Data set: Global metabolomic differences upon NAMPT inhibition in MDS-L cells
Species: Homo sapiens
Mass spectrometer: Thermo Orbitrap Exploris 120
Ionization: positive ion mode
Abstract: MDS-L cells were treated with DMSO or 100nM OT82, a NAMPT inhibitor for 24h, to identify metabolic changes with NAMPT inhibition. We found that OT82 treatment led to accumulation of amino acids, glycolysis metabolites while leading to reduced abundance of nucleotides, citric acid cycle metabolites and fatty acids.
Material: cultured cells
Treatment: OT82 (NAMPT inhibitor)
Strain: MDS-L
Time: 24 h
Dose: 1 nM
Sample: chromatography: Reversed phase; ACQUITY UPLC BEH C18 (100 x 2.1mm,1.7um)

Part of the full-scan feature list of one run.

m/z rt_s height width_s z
426.218 110 2.5e5 19 -
100.014 110 2.2e5 65 -
213.142 110 4.7e5 2 -
110.522 110 2.8e5 2 -
170.096 110 2.1e5 16 -
101.509 110 1.9e5 63 -
218.212 110 3.9e5 1 -
118.086 110 2.8e5 15 -
73.065 110 2.7e5 2 -
112.519 110 2.5e5 2 -
171.993 111 1.5e5 2 -
108.518 111 1.9e5 7 -
194.081 111 1.8e5 1 -
157.989 111 1.8e5 6 -
285.130 111 1.3e5 3 -
140.068 111 1.3e5 14 -
94.045 111 3.6e5 6 -
240.181 111 3.3e5 1 -
245.136 111 3.1e5 2 -
257.168 111 1.7e5 1 -
111.039 111 1.2e5 4 -
84.044 111 1.1e5 8 -
125.986 111 1.0e5 3 -
110.522 111 4.2e5 1 -
321.131 111 2.1e5 2 -
930.407 111 1.8e5 2 -
84.081 111 1.6e5 9 -
209.115 112 1.6e5 2 -
109.515 112 1.2e5 5 -
194.115 112 1.1e5 2 -
126.055 112 1.1e5 5 -
131.904 112 8.0e4 15 -
355.064 112 2.8e5 2 -
89.008 112 2.4e5 16 -
361.222 112 2.0e5 15 -
119.528 112 1.8e5 11 -
441.246 112 1.1e5 3 -
128.904 112 1.0e5 6 -
101.011 112 9.5e4 3 -
143.959 112 9.3e4 10 -
143.034 112 8.9e4 5 -
199.180 112 8.8e4 19 -
325.126 112 1.3e5 2 -
76.039 112 9.5e4 3 -
341.157 112 9.2e4 4 -
100.076 113 3.9e5 15 -
120.026 113 1.5e5 9 -
491.288 113 1.5e5 1 -
375.099 113 1.5e5 2 -
160.043 113 1.1e5 2 -
167.107 113 7.7e4 8 -
251.185 113 2.4e5 2 -
496.340 113 1.7e5 5 -
133.975 113 1.3e5 8 -
271.115 113 1.3e5 3 -
153.993 113 8.8e4 10 -
137.133 113 4.9e5 3 -
127.112 113 3.3e5 2 -
140.996 113 1.4e5 12 -
265.105 113 1.4e5 3 -
112.967 113 1.3e5 10 -
311.146 113 1.2e5 4 -
178.991 113 1.0e5 11 -
175.090 113 8.1e4 9 -
225.112 113 7.5e4 4 -
122.547 113 6.9e4 4 -
87.004 113 6.5e4 10 -
360.751 113 3.0e5 2 -
132.102 113 1.4e5 12 -
325.162 113 8.0e4 9 -
344.215 113 8.0e4 9 -
271.151 113 7.5e4 1 -
176.952 113 5.7e4 5 -
329.160 114 4.8e5 83 -
161.970 114 6.3e4 9 -
128.071 114 6.3e4 8 -
259.154 114 6.2e4 8 -
181.122 114 5.8e4 10 -
201.112 114 4.1e4 3 -
334.186 114 2.1e5 2 -
198.149 114 2.0e5 1 -
97.065 114 1.6e5 3 -
299.149 114 1.6e5 4 -
253.177 114 1.6e5 1 -
238.141 114 1.4e5 1 -
216.159 114 1.3e5 1 -
273.097 114 9.3e4 8 -
91.009 114 8.0e4 8 -
184.485 114 8.0e4 10 -
209.117 114 7.3e4 1 -
213.112 114 6.9e4 4 -
207.099 114 5.6e4 4 -
456.126 114 4.8e5 2 1
876.319 114 4.0e5 6 -
262.238 114 3.2e5 1 -
117.960 114 3.2e5 10 -
876.519 114 2.9e5 6 -
159.969 114 2.2e5 19 -
203.081 114 1.6e5 1 -
158.190 114 1.2e5 1 -
203.085 114 1.2e5 1 -
187.096 114 1.1e5 3 -
181.988 114 9.7e4 10 -
879.317 114 9.4e4 3 -
362.217 114 9.2e4 2 -
227.164 114 8.5e4 2 -
357.152 114 7.7e4 2 -
291.120 114 7.1e4 6 -
135.970 114 6.9e4 6 -
185.989 114 6.8e4 10 -
277.105 114 6.5e4 2 -
123.081 114 6.2e4 6 -
236.957 114 5.1e4 4 -
149.988 114 4.7e4 7 -
271.227 114 4.7e4 1 -
876.118 114 4.5e5 6 -
97.515 114 3.7e5 21 -
260.222 114 2.8e5 1 -
267.156 114 1.8e5 2 -
68.993 114 1.3e5 14 -
879.517 114 1.2e5 6 -
355.115 114 1.0e5 2 -
882.316 114 9.9e4 8 -
876.919 114 9.5e4 3 -
330.163 114 9.4e4 11 -
860.642 114 7.6e4 2 -
494.324 114 7.6e4 8 -
78.999 114 7.5e4 9 -
112.520 115 4.8e5 9 -
229.141 115 3.2e5 3 -
244.227 115 2.5e5 1 -
77.999 115 1.8e5 12 -
345.227 115 1.4e5 3 -
293.136 115 1.2e5 5 -
309.131 115 9.1e4 5 -
313.163 115 8.6e4 6 -
199.169 115 8.3e4 4 -
530.324 115 8.1e4 4 -
101.012 115 7.8e4 7 -
183.988 115 7.7e4 2 -
153.055 115 7.6e4 2 -
239.128 115 6.7e4 2 -
128.107 115 6.1e4 4 -
223.094 115 4.7e4 1 -
174.957 115 1.9e5 9 -
705.593 115 1.1e5 2 -
274.165 115 9.9e4 2 -
113.519 115 8.7e4 5 -
155.993 115 7.1e4 2 -
92.504 115 6.7e4 6 -
106.520 115 6.7e4 3 -
454.293 115 6.3e4 2 -
140.962 115 5.1e4 3 -
239.163 115 5.1e4 4 -
195.138 115 4.6e4 2 -
150.996 115 4.6e4 3 -
91.505 115 4.4e5 15 -
195.993 115 2.8e5 15 -
172.956 115 2.6e5 14 -
88.509 115 2.2e5 14 -
279.120 115 1.9e5 3 -
251.125 115 1.6e5 4 -
239.089 115 1.5e5 3 -
302.196 115 8.4e4 3 -
172.977 115 7.0e4 9 -
167.055 115 6.8e4 2 -
351.142 115 5.6e4 5 -
383.168 115 5.4e4 2 -
880.314 115 5.0e4 2 -
215.983 115 4.6e4 4 -
411.304 115 3.7e4 2 -
114.073 116 4.9e5 9 -
331.209 116 2.2e5 2 -
107.071 116 1.2e5 2 -
309.227 116 1.1e5 2 -
882.516 116 7.4e4 8 -
125.096 116 6.2e4 4 -
343.174 116 4.9e4 4 -
879.116 116 8.1e4 4 -
877.119 116 7.1e4 2 -
140.041 116 6.4e4 2 -
371.241 116 6.3e4 3 -
105.520 116 5.5e4 13 -
241.204 116 5.3e4 2 -
354.932 116 4.8e4 4 -
120.089 116 4.1e4 2 -
145.122 116 4.6e5 2 -
207.018 116 4.2e5 12 -
875.917 116 2.9e5 8 -
114.017 116 1.9e5 10 -
875.717 116 1.8e5 5 1
200.972 116 1.2e5 15 -
116.524 116 1.1e5 6 -
153.091 116 1.0e5 2 -
405.239 116 8.9e4 14 -
188.979 116 6.6e4 11 -
183.988 116 5.7e4 1 -
530.288 116 3.7e4 2 -
212.165 116 3.0e5 1 -
141.983 116 2.6e5 12 -
